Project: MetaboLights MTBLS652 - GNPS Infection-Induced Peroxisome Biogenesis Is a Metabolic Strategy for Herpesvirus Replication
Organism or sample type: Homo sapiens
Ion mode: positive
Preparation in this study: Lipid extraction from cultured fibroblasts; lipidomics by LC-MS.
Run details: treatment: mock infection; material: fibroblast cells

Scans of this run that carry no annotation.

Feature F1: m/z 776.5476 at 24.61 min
292.2036|10%
387.1254|26%
390.1024|95%
416.0855|11%
418.1850|2%
591.2689|100%
635.1132|3%
758.2070|10%

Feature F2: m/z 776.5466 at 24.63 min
292.1236|7%
364.2141|3%
387.0734|27%
388.2276|3%
390.0878|100%
416.0900|14%
418.2024|5%
591.2648|88%
635.2791|3%
758.2460|11%

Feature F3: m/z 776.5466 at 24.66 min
364.1394|7%
387.3177|23%
390.1938|79%
392.1447|4%
415.9659|10%
418.1996|3%
591.2380|100%
634.8174|2%
758.1906|5%
758.7131|2%

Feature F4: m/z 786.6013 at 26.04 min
475.5057|2%
478.2389|3%
502.0317|6%
504.1839|100%
522.1665|43%
524.1519|2%
530.3149|5%
548.2026|4%
603.1629|13%

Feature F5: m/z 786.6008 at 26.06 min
445.0815|2%
448.2526|4%
478.3441|9%
502.1604|3%
504.1908|100%
520.0562|5%
522.1025|73%
524.2832|8%
548.1752|4%
603.1729|12%
631.2809|2%
686.6581|5%

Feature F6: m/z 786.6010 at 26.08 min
478.1382|7%
502.0620|17%
504.0961|100%
506.1600|9%
522.1714|91%
524.1569|12%
530.3807|7%
548.2520|6%
603.3679|10%
767.4902|2%

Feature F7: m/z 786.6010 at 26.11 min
476.3463|3%
477.8797|8%
501.9831|19%
504.1487|100%
506.2173|10%
520.0419|3%
522.0829|53%
524.1907|8%
530.3536|2%
536.5515|4%
548.1720|7%
603.0085|12%
603.5602|3%
645.6044|3%
740.1412|3%

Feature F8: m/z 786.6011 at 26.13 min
435.5067|2%
444.9679|4%
450.2065|6%
478.2050|8%
502.2030|17%
504.1373|100%
521.5153|5%
522.1490|82%
523.9218|17%
547.9979|2%
549.8077|3%
550.3223|2%
603.2356|11%
643.3707|3%
645.3055|4%
729.2639|5%
768.4358|2%

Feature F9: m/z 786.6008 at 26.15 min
403.0129|2%
448.0598|5%
478.1398|8%
502.2921|14%
504.1244|100%
505.9322|5%
506.5164|4%
510.9200|3%
521.5730|4%
522.2081|43%
524.1102|7%
530.4355|4%
603.2589|13%
629.5185|3%
769.0649|2%

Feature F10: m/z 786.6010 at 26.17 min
338.7668|3%
419.3877|2%
462.6810|2%
478.2665|9%
494.1613|3%
502.1195|19%
504.1461|100%
506.0979|10%
522.1323|92%
524.0690|15%
527.2802|2%
530.2355|4%
548.2358|9%
550.0734|3%
603.4867|7%

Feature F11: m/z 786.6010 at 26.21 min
474.0381|6%
476.4005|5%
478.3219|11%
495.8670|4%
496.4142|7%
502.0322|38%
503.7016|7%
504.2177|100%
506.1264|18%
522.1847|74%
524.0508|31%
530.2534|12%
532.3062|2%
548.1904|17%
603.3204|26%
737.3852|4%
740.2501|5%
767.0834|5%

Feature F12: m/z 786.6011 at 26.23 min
443.3209|2%
444.9809|5%
469.3471|3%
478.2074|6%
496.1146|5%
502.1785|41%
504.1793|100%
506.2147|31%
522.1135|72%
524.1951|42%
530.3463|6%
543.2160|3%
547.9584|8%
603.1432|37%
767.2827|2%

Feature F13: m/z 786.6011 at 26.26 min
437.1784|2%
478.1274|5%
478.6805|2%
496.3657|2%
501.7981|3%
502.3282|21%
503.6511|6%
504.2061|100%
506.2462|28%
509.3872|4%
520.1760|11%
522.2116|58%
524.1812|26%
530.2513|9%
548.1561|9%
603.3475|31%

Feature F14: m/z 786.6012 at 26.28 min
370.1221|5%
445.1381|4%
476.0780|5%
478.3339|16%
493.9473|5%
502.0505|51%
503.7119|10%
504.2375|100%
506.3416|13%
522.1358|70%
524.1796|67%
530.1172|22%
548.2440|4%
550.1576|11%
586.9510|2%
603.1533|31%
633.7886|3%
743.1096|11%

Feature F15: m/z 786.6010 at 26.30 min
448.0935|3%
478.2997|9%
502.1305|34%
504.2787|100%
506.1892|13%
520.3430|6%
522.1627|54%
524.1671|42%
530.5302|7%
547.8719|4%
550.2127|5%
602.4224|3%
603.4551|6%

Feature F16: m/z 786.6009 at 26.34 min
324.8921|2%
476.4076|5%
478.3104|20%
502.1151|61%
504.2278|100%
504.7948|4%
506.2110|15%
520.0417|3%
521.4379|5%
522.1152|46%
524.2018|43%
530.6039|3%
548.2607|14%
550.5797|4%
561.0204|2%
603.2712|20%
740.2592|3%

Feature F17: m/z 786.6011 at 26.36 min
447.7348|6%
474.9571|4%
478.1263|23%
502.0583|54%
503.5860|7%
504.1615|100%
506.2867|29%
519.8755|3%
522.1520|85%
523.8458|11%
524.3536|32%
530.1923|24%
548.1639|15%
577.2800|7%
603.2849|25%
740.4203|7%
743.2245|4%
769.4764|4%

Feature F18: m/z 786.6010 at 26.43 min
339.2019|5%
445.1953|4%
447.9147|7%
476.4763|4%
478.1807|17%
496.3639|6%
502.0336|36%
502.5537|6%
504.0638|100%
506.2330|16%
522.3067|73%
524.1732|10%
530.2412|18%
532.2992|3%
548.3792|14%
603.3423|14%
645.5197|3%
743.3645|2%

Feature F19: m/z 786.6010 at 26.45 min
478.1260|27%
495.8172|3%
496.3536|5%
502.1974|43%
504.2017|100%
506.3635|13%
507.8444|3%
520.0557|12%
522.2324|81%
524.2285|43%
530.1486|17%
548.1290|19%
603.0476|10%
603.5496|17%
644.1850|3%
716.4448|4%
736.8259|3%
740.2323|3%

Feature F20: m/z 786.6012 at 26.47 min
445.2873|4%
448.2188|3%
476.4192|4%
477.8607|5%
478.4070|14%
496.3667|3%
502.1236|24%
504.1304|100%
506.2172|33%
520.2016|3%
522.1509|87%
523.7570|18%
524.2679|25%
530.0396|14%
531.9140|3%
548.2677|18%
550.2063|3%
603.3486|31%

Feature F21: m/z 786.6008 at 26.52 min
253.7409|4%
445.1116|11%
447.8818|5%
474.2419|5%
478.2658|20%
502.1135|45%
504.1701|100%
506.1932|59%
520.0432|4%
522.2643|63%
524.0898|45%
529.9302|4%
530.4585|3%
548.1863|15%
603.2320|22%
725.6453|2%

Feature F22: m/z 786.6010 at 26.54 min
269.0089|4%
350.0782|3%
419.2600|3%
448.1169|7%
477.8707|15%
496.2503|4%
502.0456|39%
504.1793|100%
506.2703|20%
519.9583|10%
521.5090|3%
522.1544|75%
524.1561|32%
529.5608|3%
530.4026|6%
548.2080|14%
550.1845|6%
603.3420|10%

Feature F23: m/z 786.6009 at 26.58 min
443.0146|2%
445.2114|10%
476.2030|8%
478.0407|8%
496.1634|7%
502.1743|41%
504.2214|100%
506.2081|23%
519.8857|4%
522.1888|60%
524.2415|40%
530.2206|13%
548.1567|8%
601.3061|2%
603.2167|18%
764.8325|8%
779.0659|3%

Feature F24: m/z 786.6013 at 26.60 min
476.0793|3%
478.1660|19%
502.1838|57%
504.1391|100%
506.2848|12%
519.9755|3%
522.1467|93%
524.0820|31%
530.0452|23%
548.2261|20%
550.2897|5%
602.8407|4%
603.4103|10%
703.8866|2%
760.4430|4%

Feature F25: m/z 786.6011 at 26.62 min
448.1375|2%
476.4077|3%
478.1739|7%
496.0475|4%
502.2630|46%
504.2175|100%
506.2146|16%
520.0552|7%
521.9439|27%
522.4985|11%
524.2075|35%
530.3228|6%
531.9261|6%
536.9752|3%
548.1483|5%
603.3458|25%

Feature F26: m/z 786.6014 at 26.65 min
227.0760|3%
449.9523|3%
478.2702|11%
496.2198|3%
502.0837|34%
504.1584|100%
506.2067|31%
520.1672|10%
522.1712|47%
524.1215|26%
528.8202|3%
529.7679|8%
530.4458|10%
547.9791|10%
548.4850|3%
579.6514|2%
603.1273|28%

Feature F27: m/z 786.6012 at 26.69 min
339.2031|7%
411.0040|4%
447.1407|2%
478.2136|22%
496.0990|10%
502.1538|100%
504.3067|98%
506.2257|35%
522.0672|84%
524.1619|97%
530.2103|27%
547.9667|10%
603.1682|48%
642.4783|5%
645.6290|3%
655.4523|8%

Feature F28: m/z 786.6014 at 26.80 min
261.1194|4%
339.3783|2%
443.2465|3%
478.1211|2%
496.3561|4%
502.2364|95%
504.1917|100%
506.3569|60%
519.8656|2%
522.1409|58%
524.1293|95%
530.2727|11%
548.0038|5%
579.5576|3%
603.2194|23%
724.7977|4%

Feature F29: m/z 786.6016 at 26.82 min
478.2031|6%
495.7527|3%
502.1467|100%
504.1263|91%
506.1662|61%
520.0786|11%
522.2441|96%
524.2436|83%
530.2248|10%
603.2212|28%
603.7816|3%
615.4726|3%
630.0379|3%
631.4973|5%
768.1307|5%
769.2363|3%

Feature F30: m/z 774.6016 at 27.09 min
390.1053|9%
478.2746|29%
492.1224|56%
496.1233|13%
503.6039|14%
504.2360|100%
510.2904|48%
518.2220|27%
522.1936|34%
536.2561|32%
591.0723|14%
630.3223|23%
630.9561|6%
631.4591|10%
632.4337|44%
633.2798|13%
731.1970|21%
756.5818|15%

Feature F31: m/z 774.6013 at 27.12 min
296.7776|7%
390.3980|12%
436.0057|7%
478.2002|29%
492.1826|51%
496.2716|8%
502.6701|6%
504.1439|100%
510.2148|88%
517.9907|15%
522.1882|54%
536.1504|20%
591.1706|20%
630.4752|8%
631.3190|27%
632.3809|54%
729.5479|5%
731.2738|28%

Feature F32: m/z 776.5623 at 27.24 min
294.1963|15%
385.1034|23%
392.1257|100%
758.2322|10%

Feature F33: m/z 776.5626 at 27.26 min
294.1957|16%
385.0932|26%
392.1118|100%
758.2198|10%

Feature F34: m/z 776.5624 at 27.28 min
294.1762|15%
385.1072|24%
392.0948|100%
758.2177|10%

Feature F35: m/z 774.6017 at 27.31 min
339.1995|4%
464.5565|7%
478.1583|25%
492.2174|49%
496.3195|7%
504.1390|100%
510.1610|71%
510.6848|5%
518.1926|16%
522.2486|19%
524.2454|7%
536.1583|35%
591.3199|18%
630.1017|4%
632.2354|46%
632.8193|14%
633.4687|11%
731.3594|12%

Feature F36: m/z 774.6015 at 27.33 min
271.2215|6%
339.2810|9%
464.1311|8%
478.2392|41%
492.1958|62%
503.7013|12%
504.2770|100%
510.0930|92%
518.1638|29%
522.0789|15%
524.4788|5%
536.2878|21%
577.7244|6%
591.2769|15%
630.0055|6%
631.3790|9%
632.2686|57%
633.4299|8%

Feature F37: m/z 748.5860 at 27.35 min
310.2958|6%
464.1450|6%
478.2654|38%
482.1473|10%
492.1752|19%
496.2042|8%
506.1735|9%
510.0958|34%
524.0131|5%
565.4052|5%
604.0928|9%
605.4282|13%
606.3041|100%
607.3665|28%
649.2338|7%
705.3056|10%
729.8452|4%
730.6904|13%

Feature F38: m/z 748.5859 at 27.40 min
364.2590|7%
405.1454|3%
464.3492|15%
478.1968|57%
482.1667|5%
492.1130|33%
496.1209|11%
506.2837|10%
510.1753|66%
524.1324|12%
565.4772|7%
604.2264|14%
604.9865|24%
605.6741|9%
606.3107|100%
607.2217|50%
617.2601|5%
705.2586|4%

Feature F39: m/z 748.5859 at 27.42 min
464.0973|22%
478.0971|78%
478.9631|6%
480.4247|8%
492.3035|63%
496.3203|12%
506.3560|31%
510.1885|69%
524.1306|22%
565.0707|11%
603.4020|6%
604.4214|32%
605.1756|25%
605.7953|30%
606.3123|100%
607.2736|25%
720.9095|9%
730.3829|8%

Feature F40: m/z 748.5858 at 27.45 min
341.3580|7%
390.3336|7%
464.1993|8%
478.2110|39%
491.5278|5%
492.2183|28%
496.1282|20%
506.1886|5%
510.1231|57%
524.2829|7%
565.3584|12%
604.2830|22%
605.3989|35%
606.3279|100%
607.2184|49%
705.2354|8%
729.8652|14%
730.5043|6%

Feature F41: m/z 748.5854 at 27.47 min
364.2170|11%
367.2419|5%
464.1484|5%
478.2758|48%
491.7067|15%
492.2815|34%
506.3300|13%
507.2196|7%
509.1944|8%
510.1402|43%
565.2542|12%
604.3157|39%
605.2812|25%
606.2611|100%
607.1760|34%
607.6927|5%
705.0364|9%
730.1615|14%

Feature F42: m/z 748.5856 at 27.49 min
433.0659|8%
464.2744|23%
465.3464|7%
478.1898|62%
492.2419|42%
496.3123|16%
506.1882|21%
509.4255|10%
510.2020|61%
524.1077|12%
565.4135|18%
604.3802|17%
605.3555|45%
606.2995|100%
607.3924|34%
640.2822|8%
705.4746|8%
730.2120|10%

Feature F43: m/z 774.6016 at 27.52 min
390.1098|6%
478.1386|18%
490.2034|15%
491.1174|5%
492.2735|55%
504.1051|100%
504.7118|6%
506.2426|20%
510.1727|51%
518.0447|11%
522.0110|22%
524.3693|12%
536.3709|9%
591.2248|29%
631.0568|11%
632.2454|56%
633.2062|7%
756.1198|9%

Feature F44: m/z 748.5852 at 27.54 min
257.9635|8%
364.1382|11%
390.0894|7%
464.3007|7%
478.2815|70%
492.2676|21%
496.1295|15%
506.0679|8%
508.2377|7%
509.0876|11%
510.2426|47%
564.1472|8%
565.4387|8%
604.3107|22%
605.2550|22%
606.3046|100%
606.9997|35%
607.5121|19%

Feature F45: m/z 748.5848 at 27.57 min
364.1224|10%
464.1655|22%
478.0275|61%
482.4764|8%
484.3867|10%
492.2969|51%
496.2123|12%
506.2027|30%
509.1888|16%
510.1092|72%
524.0287|21%
565.3752|28%
604.3525|24%
605.3154|36%
606.1764|100%
607.1293|20%
659.5757|9%
705.3703|7%

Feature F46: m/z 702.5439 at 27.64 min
266.1174|12%
292.1760|4%
313.1422|10%
339.1414|22%
364.1134|100%
390.1236|79%
684.2772|14%

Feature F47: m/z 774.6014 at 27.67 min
478.1114|25%
489.9547|10%
490.5334|18%
492.1077|54%
496.2336|6%
504.1227|100%
508.3812|13%
509.5621|33%
510.1977|77%
518.0961|12%
520.2156|8%
522.2175|14%
523.9743|20%
536.0123|7%
591.4720|19%
631.6924|6%
632.4593|7%
731.3358|8%

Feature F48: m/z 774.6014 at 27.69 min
478.1387|30%
490.4104|16%
492.2299|100%
496.1709|23%
502.8750|9%
504.1512|93%
506.2494|23%
510.3079|69%
518.4384|20%
522.0040|28%
524.2693|12%
531.8481|11%
536.1926|15%
591.3254|27%
631.6498|7%
632.4139|21%
633.3248|11%
731.2052|15%

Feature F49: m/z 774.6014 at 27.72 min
313.3376|32%
478.1506|17%
490.2561|20%
492.3011|86%
495.9707|19%
496.4784|10%
504.0772|100%
506.2688|18%
508.0600|15%
510.1577|67%
517.6853|16%
518.2515|22%
521.9424|12%
524.1274|38%
536.3344|23%
591.1605|60%
632.3934|30%
731.2213|19%

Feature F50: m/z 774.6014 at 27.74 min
478.1629|16%
490.1718|26%
492.1499|25%
496.2334|8%
504.2417|100%
506.0707|9%
508.0332|8%
510.1198|78%
517.8478|7%
518.3964|10%
522.0101|20%
524.3220|17%
577.1329|5%
591.2115|16%
630.4266|5%
632.4748|16%
731.1141|31%
755.4415|5%

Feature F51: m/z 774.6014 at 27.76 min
433.4683|7%
478.0961|7%
489.9974|13%
492.1859|64%
496.2099|9%
504.1688|83%
506.0113|9%
510.1183|100%
522.2673|26%
523.7553|7%
524.2978|24%
536.1016|42%
591.1348|19%
591.6905|8%
631.9633|8%
633.4166|8%
730.9800|21%
731.5536|7%

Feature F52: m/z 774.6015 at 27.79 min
445.2502|7%
478.1152|9%
490.1915|30%
492.0713|80%
496.1021|11%
504.1779|97%
506.2867|15%
510.1874|100%
518.4537|10%
522.1787|12%
524.1145|23%
536.2217|14%
591.3676|37%
612.1230|6%
631.9113|7%
632.4438|23%
633.2266|16%
731.3365|34%

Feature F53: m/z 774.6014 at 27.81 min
414.2610|10%
478.2068|42%
489.8710|19%
490.3779|34%
492.1279|81%
495.7227|19%
504.2579|100%
509.8470|19%
510.4286|63%
522.2024|18%
523.9037|9%
524.4590|9%
536.4195|31%
591.2900|38%
632.4099|40%
633.3605|8%
731.0599|47%
755.0941|12%

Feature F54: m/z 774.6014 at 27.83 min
444.7866|9%
478.1823|27%
489.8925|10%
490.4729|10%
492.2417|84%
504.2450|100%
506.1472|7%
510.2123|97%
518.1369|12%
522.2144|58%
524.0933|16%
536.0526|22%
591.4174|22%
631.5065|7%
632.3834|31%
633.2342|8%
731.0034|75%
731.5429|31%

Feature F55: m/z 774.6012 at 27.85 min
390.2985|6%
462.9141|7%
478.4017|10%
490.3143|42%
492.1691|51%
496.5093|7%
504.1610|100%
505.6696|7%
506.2319|10%
510.1246|71%
517.6855|10%
522.2867|7%
524.1171|11%
591.4865|22%
630.4039|6%
632.2293|26%
633.2089|8%
731.1938|64%

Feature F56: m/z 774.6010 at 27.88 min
339.2124|8%
478.3279|19%
481.2012|10%
492.1494|60%
504.1684|77%
506.2434|24%
510.1418|88%
518.3375|13%
522.1680|13%
524.2437|10%
536.2363|11%
589.1103|10%
591.3210|17%
631.3347|8%
632.3028|28%
633.2346|10%
731.1859|100%
756.2980|8%

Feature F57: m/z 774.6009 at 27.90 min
463.1646|8%
478.4120|16%
485.2035|9%
490.2441|19%
492.1161|79%
504.1044|100%
506.1217|12%
508.2076|12%
510.1577|94%
522.1346|14%
523.1865|7%
524.1376|18%
536.2483|10%
591.2951|20%
632.2299|53%
633.2513|12%
684.9032|9%
731.1094|76%

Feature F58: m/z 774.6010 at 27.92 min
390.0917|6%
414.1955|4%
463.0215|5%
490.1500|17%
491.4586|4%
492.2201|30%
504.2553|56%
506.0237|12%
510.0879|54%
518.2349|6%
523.9412|9%
591.5168|12%
630.4645|9%
631.2521|6%
632.2136|28%
633.1746|16%
731.1535|100%
755.6887|4%

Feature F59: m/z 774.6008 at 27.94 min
433.1422|6%
463.2582|8%
490.1947|12%
492.1794|36%
495.9532|7%
504.1642|86%
506.1949|4%
508.1559|13%
510.1959|70%
518.2625|8%
521.9008|10%
524.1247|30%
524.6475|4%
591.2869|16%
631.8226|9%
632.3301|39%
633.2791|17%
731.2000|100%

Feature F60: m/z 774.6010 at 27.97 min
490.1069|13%
492.2246|40%
496.2923|4%
504.2119|75%
506.0000|5%
508.2486|5%
510.1910|41%
517.8119|5%
522.0383|7%
524.0399|7%
591.4117|11%
630.3904|9%
632.2282|43%
633.1487|13%
651.3048|8%
730.8207|20%
731.3762|100%
756.4512|4%

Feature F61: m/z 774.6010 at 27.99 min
428.7059|4%
478.2362|4%
490.1958|8%
492.1388|34%
504.1101|53%
506.1282|15%
508.1537|6%
510.1993|60%
522.0324|6%
524.1489|12%
536.1403|5%
591.3553|23%
630.2058|7%
631.6252|17%
632.3123|54%
633.3571|8%
650.6853|4%
731.1264|100%

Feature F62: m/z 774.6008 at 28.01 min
463.4123|6%
490.1295|27%
492.0811|39%
496.3561|6%
504.1527|51%
506.3510|6%
510.2153|55%
518.0259|8%
522.1638|11%
524.2274|17%
536.2021|8%
591.2014|24%
630.3572|10%
631.5013|9%
632.3563|50%
633.3925|21%
731.1469|100%
731.6484|16%

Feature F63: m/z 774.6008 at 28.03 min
414.1768|3%
481.0369|6%
490.1170|9%
492.3442|18%
504.1361|26%
506.5637|3%
508.3784|4%
510.1867|32%
521.7106|4%
524.1879|14%
535.8495|3%
591.4628|5%
630.2234|5%
631.3929|11%
632.2588|32%
633.3712|16%
730.5571|4%
731.2199|100%

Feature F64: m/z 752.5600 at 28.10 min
294.2017|11%
361.1072|15%
392.1138|100%
734.2579|8%

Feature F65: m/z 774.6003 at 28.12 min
414.1393|6%
490.3084|6%
492.1980|14%
504.2112|35%
506.1915|5%
509.2878|5%
510.0850|40%
518.2806|4%
521.9142|7%
524.0955|10%
591.3394|12%
630.4448|7%
631.3658|9%
632.3595|26%
633.4225|16%
651.4265|6%
731.1717|100%
731.7761|5%

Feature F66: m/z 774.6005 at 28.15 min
414.0851|6%
445.1097|4%
490.2164|12%
492.1550|12%
504.2325|23%
505.9722|11%
510.2101|28%
522.2111|5%
523.9470|7%
591.1266|5%
630.4298|5%
631.4476|10%
632.2775|40%
633.3162|14%
651.4362|8%
714.7466|4%
731.1346|100%
731.7033|5%

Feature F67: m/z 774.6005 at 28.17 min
414.1065|5%
463.1622|3%
490.0962|12%
492.1567|20%
504.1453|32%
506.4101|4%
509.4711|5%
510.2546|26%
518.3437|3%
524.2169|10%
536.5170|3%
630.1716|4%
630.6864|3%
631.1961|14%
632.3293|44%
633.2283|18%
731.1567|100%
756.5212|2%

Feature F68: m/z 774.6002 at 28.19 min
463.2178|5%
490.2438|16%
492.1414|13%
504.1766|32%
506.1718|7%
508.0659|7%
510.1471|38%
522.1815|6%
524.3156|12%
591.3920|5%
630.3641|6%
631.1974|7%
632.2559|27%
633.0833|16%
651.3588|7%
731.1255|100%
731.6933|7%
747.0739|5%

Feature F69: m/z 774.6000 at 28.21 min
414.0515|6%
463.1148|5%
490.3193|11%
492.2374|12%
496.2187|4%
504.1686|28%
506.2506|10%
509.1050|5%
510.1830|19%
524.1858|4%
591.2683|5%
630.3950|7%
631.2955|10%
631.8133|6%
632.3574|38%
633.3317|13%
730.2375|4%
731.1431|100%

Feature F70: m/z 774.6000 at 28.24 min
340.9446|3%
427.1087|3%
490.0695|6%
492.2374|14%
504.1667|31%
506.3297|5%
508.1930|5%
509.1132|5%
510.2517|19%
524.2234|10%
591.3711|3%
629.8805|4%
630.5429|3%
631.3753|9%
632.3235|39%
633.2316|10%
730.5748|7%
731.1741|100%

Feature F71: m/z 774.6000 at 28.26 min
414.1473|5%
463.2471|5%
480.9864|3%
490.1918|8%
492.0582|11%
504.2992|26%
506.4243|3%
508.1445|4%
510.0708|14%
522.1193|4%
524.2733|7%
591.5190|5%
630.3209|7%
631.4778|6%
632.3696|25%
633.4307|16%
651.2225|4%
731.1224|100%

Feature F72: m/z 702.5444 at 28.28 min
266.1776|12%
292.1983|2%
313.1361|5%
339.1281|22%
364.0897|100%
390.0963|40%
392.1140|5%
684.2944|10%

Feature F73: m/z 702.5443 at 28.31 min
266.1787|12%
292.1865|2%
313.1629|5%
339.1455|22%
364.1272|100%
390.0951|38%
392.1227|4%
684.2662|11%

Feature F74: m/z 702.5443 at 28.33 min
266.1669|12%
313.1560|5%
339.1190|22%
364.1163|100%
390.1007|38%
392.1102|4%
684.2664|10%
